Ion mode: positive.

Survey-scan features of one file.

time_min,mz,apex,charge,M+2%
4.62,481.221,1.2e1,-,-
4.62,130.007,7.1e0,-,-
4.63,347.167,2.5e1,-,-
4.63,102.089,2.0e1,-,-
4.63,185.986,9.1e0,-,-
4.63,145.923,8.1e0,-,-
4.63,639.150,2.7e1,-,-
4.63,143.964,1.2e1,-,-
4.64,100.508,1.4e1,-,-
4.65,154.999,3.0e1,-,-
4.65,112.014,2.0e1,-,-
4.66,359.146,1.9e1,-,-
4.66,169.975,1.6e1,-,-
4.66,594.162,1.6e1,-,-
4.66,111.983,1.4e1,-,-
4.66,522.207,1.1e1,-,-
4.66,114.974,1.1e1,-,-
4.68,788.207,1.9e1,-,-
4.68,165.054,3.7e1,-,-
4.68,595.153,3.2e1,-,-
4.68,117.937,1.1e1,-,-
4.68,137.986,9.1e0,-,-
4.69,331.155,3.9e1,-,-
4.69,102.095,2.2e1,-,-
4.69,360.178,1.6e1,-,-
4.71,186.954,3.4e1,-,-
4.71,596.161,1.5e1,-,-
4.71,139.989,8.5e0,-,-
4.72,185.983,1.1e1,-,-
4.73,577.162,1.9e1,-,-
4.74,111.979,1.7e1,-,-
4.74,114.970,1.1e1,-,-
4.75,158.005,1.7e1,-,-
4.76,115.965,2.1e1,-,-
4.76,110.019,1.4e1,-,-
4.77,111.522,1.0e1,-,-
4.79,111.515,8.1e0,-,-
4.79,139.964,1.1e1,-,-
4.79,159.967,1.0e1,-,-
4.80,128.954,4.5e1,-,-
4.80,156.964,7.1e0,-,-
4.81,154.998,2.8e1,-,-
4.81,171.993,1.4e1,-,-
4.82,577.157,2.6e1,-,-
4.83,100.503,7.3e0,-,-
4.84,130.967,5.1e1,-,-
4.84,428.069,2.5e1,-,-
4.84,114.974,1.2e1,-,-
4.85,855.139,4.5e1,-,-
4.85,854.145,3.6e1,-,-
4.85,165.053,1.8e1,-,-
4.85,763.184,2.1e1,-,-
4.85,211.126,9.1e0,-,-
4.86,795.128,4.9e1,-,-
4.86,770.215,3.1e1,-,-
4.86,110.021,1.5e1,-,-
4.86,783.667,1.2e1,-,-
4.86,143.959,7.6e0,-,-
4.87,177.054,5.2e1,-,-
4.87,826.148,3.8e1,-,-
4.87,413.062,2.5e1,-,-
4.87,1596.354,2.1e1,-,-
4.87,787.201,1.5e1,-,-
4.87,413.553,1.2e1,-,-
4.87,412.560,8.1e0,-,-
4.89,186.961,3.6e1,-,-
4.89,648.074,3.2e1,-,-
4.89,182.984,1.4e1,-,-
4.90,385.125,4.8e1,-,-
4.90,112.015,2.3e1,-,-
4.90,414.058,2.0e1,-,-
4.90,147.038,8.1e0,-,-
4.90,130.004,7.1e0,-,-
4.90,111.516,7.1e0,-,-
4.91,111.985,1.9e1,-,-
4.91,139.026,8.1e0,-,-
4.94,773.207,2.1e1,-,-
4.94,578.162,1.2e1,-,-
4.96,201.007,1.2e1,-,-
4.96,580.177,3.7e1,-,-
4.96,567.165,2.6e1,-,-
4.96,114.968,1.5e1,-,-
4.97,355.114,2.4e1,-,-
4.97,100.509,1.0e1,-,-
4.98,182.190,4.2e1,-,-
4.98,158.002,1.4e1,-,-
4.99,577.143,3.0e1,-,-
4.99,155.000,2.5e1,-,-
4.99,169.984,1.4e1,-,-
5.01,102.091,3.0e1,-,-
5.02,510.238,2.1e1,-,-
5.02,115.966,1.7e1,-,-
5.02,515.190,1.0e1,-,-
5.02,111.520,8.3e0,-,-
5.03,569.319,2.1e1,-,-
5.04,110.018,2.0e1,-,-
5.04,594.271,1.0e1,-,-
5.05,115.963,1.8e1,-,-
5.05,143.963,7.1e0,-,-
5.06,589.180,1.7e1,-,-
5.07,596.262,6.6e0,-,-
5.08,158.005,1.4e1,-,-
5.09,182.985,2.5e1,-,-
5.09,579.157,1.7e1,-,-
5.09,159.969,1.1e1,-,-
5.09,107.072,8.1e0,-,-
5.12,147.042,7.1e0,-,-
5.15,801.222,4.4e1,1,-
5.15,159.965,1.4e1,-,-
5.16,115.967,2.1e1,-,-
5.16,169.982,1.3e1,-,-
5.16,114.969,1.1e1,-,-
5.17,155.001,2.8e1,-,-
5.17,639.182,2.2e1,-,-
5.18,100.508,1.5e1,-,-
5.18,435.118,6.3e0,-,-
5.19,201.004,1.5e1,-,-
5.20,159.960,1.1e1,-,-
5.20,111.519,7.1e0,-,-
5.23,785.195,2.3e1,-,-
5.24,114.973,1.6e1,-,-
5.26,891.181,2.9e1,-,-
5.26,115.965,1.9e1,-,-
5.26,892.172,1.1e1,-,-
5.26,156.967,1.1e1,-,-
5.26,862.185,1.1e1,-,-
5.27,110.020,1.5e1,-,-
5.28,142.958,9.1e0,-,-
5.29,525.122,3.8e1,-,-
5.29,1531.274,2.7e1,-,-
5.29,1530.298,2.7e1,-,-
5.29,354.097,2.4e1,-,-
5.30,830.192,3.2e1,-,-
5.30,589.090,2.2e1,-,-
5.30,758.214,1.1e1,-,-
5.32,469.044,1.2e1,-,-
5.33,301.071,2.6e1,-,-
5.34,507.114,3.4e1,-,-
5.34,845.200,4.9e1,-,-
5.34,102.092,2.6e1,-,-
5.34,112.017,2.3e1,-,-
5.35,815.200,3.6e1,1,-
5.35,111.980,1.9e1,-,-
5.36,111.984,2.2e1,-,-
5.36,145.932,9.1e0,-,-
5.36,126.955,8.1e0,-,-
5.36,801.197,7.4e0,-,-
5.39,110.018,2.2e1,-,-
5.39,139.991,1.3e1,-,-
5.39,185.984,1.0e1,-,-
5.40,139.964,8.6e0,-,-
5.40,145.927,7.7e0,-,-
5.41,169.978,1.2e1,-,-
5.41,159.966,1.0e1,-,-
5.42,114.970,1.4e1,-,-
5.42,139.996,8.1e0,-,-
5.44,111.520,1.2e1,-,-
5.45,131.968,6.1e0,-,-
5.47,154.997,3.5e1,-,-
5.47,102.095,2.5e1,-,-
5.48,186.958,4.4e1,-,-
5.49,185.987,1.1e1,-,-
5.50,100.508,1.4e1,-,-
5.50,744.198,1.3e1,-,-
5.51,494.126,3.9e1,-,-
5.52,771.204,3.6e1,-,-
5.52,331.088,2.6e1,-,-
5.52,833.224,1.3e1,-,-
5.53,285.172,1.8e1,-,-
5.53,671.200,1.5e1,-,-
5.54,111.983,1.9e1,-,-
5.55,201.010,1.6e1,-,-
5.56,801.211,4.2e1,-,-
5.56,143.962,1.0e1,-,-
5.57,835.259,1.4e1,-,-
5.58,127.970,6.4e0,-,-
5.61,145.929,1.7e1,-,-
5.61,184.973,1.0e1,-,-
5.61,143.955,8.1e0,-,-
5.61,100.507,1.5e1,-,-
5.61,117.934,9.1e0,-,-
5.64,660.202,2.7e1,-,-
5.64,102.089,2.5e1,-,-
5.65,719.214,3.1e1,-,-
5.65,209.078,6.1e0,-,-
5.66,169.973,1.8e1,-,-
5.66,803.213,1.3e1,-,-
5.67,185.983,1.6e1,-,-
5.67,771.230,1.2e1,-,-
5.69,111.984,3.2e1,-,-
5.69,567.173,3.0e1,-,-
5.70,741.221,2.6e1,-,-
5.70,114.974,1.6e1,-,-
5.71,126.958,8.1e0,-,-
5.74,772.231,2.3e1,-,-
5.74,184.985,1.3e1,-,-
5.76,213.144,1.4e1,-,-
5.77,117.963,1.1e1,-,-
5.78,154.996,2.9e1,-,-
5.78,114.964,9.1e0,-,-
5.78,139.999,9.1e0,-,-
5.78,201.004,2.2e1,-,-
5.78,199.992,6.1e0,-,-
5.80,102.019,9.1e0,-,-
5.80,100.013,7.1e0,-,-
5.81,142.964,1.2e1,-,-
5.82,219.104,1.1e1,-,-
5.82,159.962,1.1e1,-,-
5.82,126.964,8.1e0,-,-
5.83,236.940,1.2e1,-,-
5.83,208.950,7.1e0,-,-
5.83,114.968,1.4e1,-,-
5.86,143.955,1.4e1,-,-
5.86,227.020,9.6e0,-,-
5.87,112.016,3.2e1,-,-
5.87,117.960,1.0e1,-,-
5.87,117.931,8.2e0,-,-
5.87,124.958,7.1e0,-,-
5.89,775.228,1.0e1,-,-
5.89,112.960,1.6e1,-,-
5.90,139.034,3.2e1,-,-
5.90,171.992,1.3e1,-,-
5.90,114.973,1.3e1,-,-
5.92,137.984,9.7e0,-,-
5.93,158.003,1.5e1,-,-
5.93,143.962,1.1e1,-,-
5.94,112.520,7.1e0,-,-
5.95,115.966,2.4e1,-,-
5.96,111.988,2.0e1,-,-
5.98,142.962,1.3e1,-,-
6.00,112.954,1.6e1,-,-
6.00,169.977,2.0e1,-,-
6.01,186.957,3.8e1,-,-
6.01,100.510,1.7e1,-,-
6.02,185.981,1.3e1,-,-
6.04,699.184,3.1e1,-,-
6.04,469.107,1.5e1,-,-
6.05,159.966,1.3e1,-,-
6.05,142.956,8.3e0,-,-
6.08,659.189,3.5e1,-,-
6.09,186.961,4.5e1,-,-
6.09,114.974,1.1e1,-,-
6.10,147.968,8.1e0,-,-
6.11,201.004,1.8e1,-,-
6.14,149.956,9.1e0,-,-
6.15,184.982,9.1e0,-,-
6.16,102.091,2.6e1,-,-
6.16,158.006,1.2e1,-,-
6.16,115.965,2.9e1,-,-
6.16,201.010,2.5e1,-,-
6.16,111.517,1.3e1,-,-
6.16,143.962,1.3e1,-,-
6.17,186.958,4.7e1,-,-
6.18,154.997,3.1e1,-,-
6.18,124.956,7.1e0,-,-
6.19,100.508,1.8e1,-,-
6.21,169.974,1.9e1,-,-
6.24,117.957,1.0e1,-,-
6.27,112.956,1.6e1,-,-
6.27,258.889,1.1e1,-,-
6.27,117.935,6.3e0,-,-
6.27,169.976,1.8e1,-,-
6.28,142.964,9.1e0,-,-
6.29,689.200,2.2e1,-,-
6.29,509.132,7.1e0,-,-
6.29,110.520,6.4e0,-,-
6.30,185.981,1.5e1,-,-
6.30,156.965,1.5e1,-,-
6.30,113.013,8.1e0,-,-
6.30,126.956,7.1e0,-,-
6.31,185.987,1.1e1,-,-
6.32,100.012,8.1e0,-,-
6.33,115.962,1.6e1,-,-
6.33,257.224,1.0e1,-,-
6.34,481.318,2.6e1,-,-
6.35,117.956,8.3e0,-,-
6.38,112.513,8.1e0,-,-
6.38,169.974,2.0e1,-,-
6.38,159.964,1.8e1,-,-
6.38,171.992,1.4e1,-,-
6.38,112.959,1.4e1,-,-
6.39,142.960,1.1e1,-,-
6.39,130.010,7.1e0,-,-
6.41,112.016,4.2e1,-,-
6.42,100.008,6.1e0,-,-
6.43,154.994,2.8e1,-,-
6.43,159.967,1.7e1,-,-
6.44,111.520,1.6e1,-,-
6.44,115.964,2.8e1,-,-
6.45,241.878,1.9e1,-,-
6.45,208.947,9.1e0,-,-
6.46,169.978,1.7e1,-,-
6.46,142.960,1.0e1,-,-
6.46,112.522,6.1e0,-,-
6.47,241.888,1.7e1,-,-
6.47,114.966,1.0e1,-,-
6.47,199.989,8.1e0,-,-
6.49,102.090,2.3e1,-,-
6.50,112.516,7.1e0,-,-
6.52,140.996,8.0e0,-,-
6.54,258.891,8.4e0,-,-
6.55,100.510,1.7e1,-,-
6.55,156.964,1.1e1,-,-
6.56,111.984,3.0e1,-,-
6.56,139.992,1.3e1,-,-
6.56,114.971,1.1e1,-,-
6.57,102.089,2.9e1,-,-
6.59,110.018,2.7e1,-,-
6.60,549.311,2.5e1,-,-
6.60,111.517,1.3e1,-,-
6.60,158.000,2.0e1,-,-
6.60,258.879,9.1e0,-,-
6.60,149.955,7.2e0,-,-
6.62,201.009,2.5e1,-,-
6.62,199.986,7.1e0,-,-
6.63,154.997,3.5e1,-,-
6.63,126.955,6.3e0,-,-
6.64,115.965,2.2e1,-,-
6.64,271.213,8.1e0,-,-
6.65,567.317,1.1e1,-,-
6.66,182.977,2.8e1,-,-
6.66,140.993,1.0e1,-,-
6.66,111.978,1.9e1,-,-
6.66,112.957,1.7e1,-,-
6.66,102.010,6.1e0,-,-
6.67,100.507,1.9e1,-,-
6.67,117.933,8.1e0,-,-
6.68,157.998,1.1e1,-,-
6.68,112.517,7.1e0,-,-
6.69,145.927,1.7e1,-,-
6.70,130.012,7.1e0,-,-
6.71,171.989,1.5e1,-,-
6.76,169.975,1.9e1,-,-
6.76,114.969,1.5e1,-,-
6.76,157.998,1.5e1,-,-
6.76,303.878,1.1e1,-,-
6.77,100.007,6.2e0,-,-
6.78,126.962,1.0e1,-,-
6.79,111.982,2.7e1,-,-
6.79,182.986,2.7e1,-,-
6.79,145.934,1.6e1,-,-
6.81,201.011,1.8e1,-,-
6.81,115.963,1.7e1,-,-
6.82,241.882,1.5e1,-,-
6.82,117.938,1.2e1,-,-
6.83,169.982,2.4e1,-,-
6.84,171.989,1.6e1,-,-
6.84,158.003,1.5e1,-,-
6.85,186.958,4.9e1,-,-
6.86,115.966,2.5e1,-,-
6.86,140.995,1.5e1,-,-
6.86,143.966,1.4e1,-,-
6.86,114.966,1.4e1,-,-
6.86,102.008,1.1e1,-,-
6.87,110.020,3.1e1,-,-
6.87,117.932,9.1e0,-,-
6.87,144.982,8.1e0,-,-
6.87,102.029,6.1e0,-,-
6.88,145.930,2.1e1,-,-
6.90,111.520,1.0e1,-,-
6.93,169.977,1.4e1,-,-
6.93,176.970,7.1e0,-,-
6.93,156.967,1.7e1,-,-
6.94,114.971,1.3e1,-,-
6.97,182.985,2.6e1,-,-
6.98,115.964,2.6e1,-,-
6.98,158.003,1.5e1,-,-
6.98,117.932,9.1e0,-,-
7.00,599.310,2.2e1,-,-
7.01,100.507,2.2e1,-,-
7.02,241.885,2.1e1,-,-
7.03,130.014,7.1e0,-,-
7.04,110.018,3.1e1,-,-
7.05,186.961,4.7e1,-,-
7.05,102.091,2.7e1,-,-
7.05,185.987,1.3e1,-,-
7.07,111.984,2.5e1,-,-
7.08,158.002,1.4e1,-,-
7.09,131.972,6.4e0,-,-
7.09,186.956,4.6e1,-,-
7.09,154.999,3.7e1,-,-
7.09,117.956,9.1e0,-,-
7.11,137.984,8.1e0,-,-
7.13,528.159,3.3e1,-,-
7.13,107.078,1.1e1,-,-
7.13,171.012,6.2e0,-,-
7.14,149.132,4.8e1,-,-
7.14,713.377,4.2e1,1,-
7.14,257.188,3.3e1,-,-
7.14,111.518,1.3e1,-,-
7.15,352.225,3.9e1,-,-
7.15,346.254,1.5e1,-,-
7.15,505.353,1.4e1,-,-
7.15,113.013,8.1e0,-,-
7.15,213.152,1.9e1,-,-
7.15,135.118,1.4e1,-,-
7.15,167.139,1.2e1,-,-
7.16,374.287,3.5e1,-,-
7.16,367.181,2.1e1,-,-
7.16,159.115,1.8e1,-,-
